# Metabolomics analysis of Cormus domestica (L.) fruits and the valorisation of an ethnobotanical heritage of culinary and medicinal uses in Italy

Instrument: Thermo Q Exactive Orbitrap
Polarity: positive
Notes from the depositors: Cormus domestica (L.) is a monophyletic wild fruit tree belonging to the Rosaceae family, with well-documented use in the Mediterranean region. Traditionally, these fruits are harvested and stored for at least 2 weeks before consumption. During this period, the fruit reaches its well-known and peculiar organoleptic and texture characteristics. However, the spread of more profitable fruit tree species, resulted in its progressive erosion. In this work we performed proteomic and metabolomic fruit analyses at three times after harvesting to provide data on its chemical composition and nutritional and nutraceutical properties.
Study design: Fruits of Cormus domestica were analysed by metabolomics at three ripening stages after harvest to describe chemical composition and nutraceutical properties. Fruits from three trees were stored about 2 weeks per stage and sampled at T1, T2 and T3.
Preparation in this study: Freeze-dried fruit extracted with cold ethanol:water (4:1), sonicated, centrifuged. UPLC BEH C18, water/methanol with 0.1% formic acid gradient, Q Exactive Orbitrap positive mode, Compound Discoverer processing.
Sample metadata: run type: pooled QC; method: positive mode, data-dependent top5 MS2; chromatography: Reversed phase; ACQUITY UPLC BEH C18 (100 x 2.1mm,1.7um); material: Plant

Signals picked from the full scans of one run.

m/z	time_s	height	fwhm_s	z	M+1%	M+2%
377.0686	38	1.3e6	7	-	-	-
136.0755	38	1.2e6	20	-	-	-
426.0086	38	9.3e5	12	-	-	-
222.1122	38	8.4e5	23	-	-	-
105.0367	38	6.1e5	6	-	-	-
161.0120	39	1.5e6	3	-	-	-
176.9843	39	1.0e6	3	-	-	-
152.0704	40	3.5e6	9	-	-	-
123.0472	40	3.2e6	9	-	-	-
201.0367	40	1.4e6	102	-	-	-
169.0130	41	2.7e6	5	-	-	-
187.0236	41	8.8e5	5	-	-	-
242.9899	41	8.7e5	5	-	-	-
127.0748	41	6.7e5	5	-	-	-
157.0130	42	5.5e6	7	-	-	-
241.1544	42	5.1e6	15	1	11	-
407.0429	42	4.8e6	5	1	15	-
423.1105	42	4.3e6	6	1	17	-
171.0287	42	1.8e6	8	-	-	-
247.1286	42	1.8e6	5	-	-	-
437.9722	42	1.7e6	5	1	36	-
291.9510	42	1.3e6	7	-	-	-
212.0075	42	1.3e6	5	-	-	-
409.0187	42	1.1e6	4	-	-	-
303.0682	42	1.1e6	14	-	-	-
187.0079	42	1.0e6	19	-	-	-
316.0549	42	9.9e5	4	-	-	-
308.0192	42	9.5e5	15	-	-	-
276.9865	42	9.3e5	5	-	-	-
255.1629	42	9.3e5	9	-	-	-
176.0551	42	8.4e5	12	-	-	-
454.0399	42	8.1e5	6	-	-	-
455.0478	42	7.9e5	6	-	-	-
206.0258	42	7.6e5	11	-	-	-
302.0392	42	6.5e5	5	-	-	-
99.0551	42	5.7e5	137	-	-	-
410.0501	42	5.7e5	5	-	-	-
275.0735	43	6.1e6	6	1	9	-
273.0215	43	5.0e6	6	-	-	-
261.0942	43	4.1e6	13	1	11	-
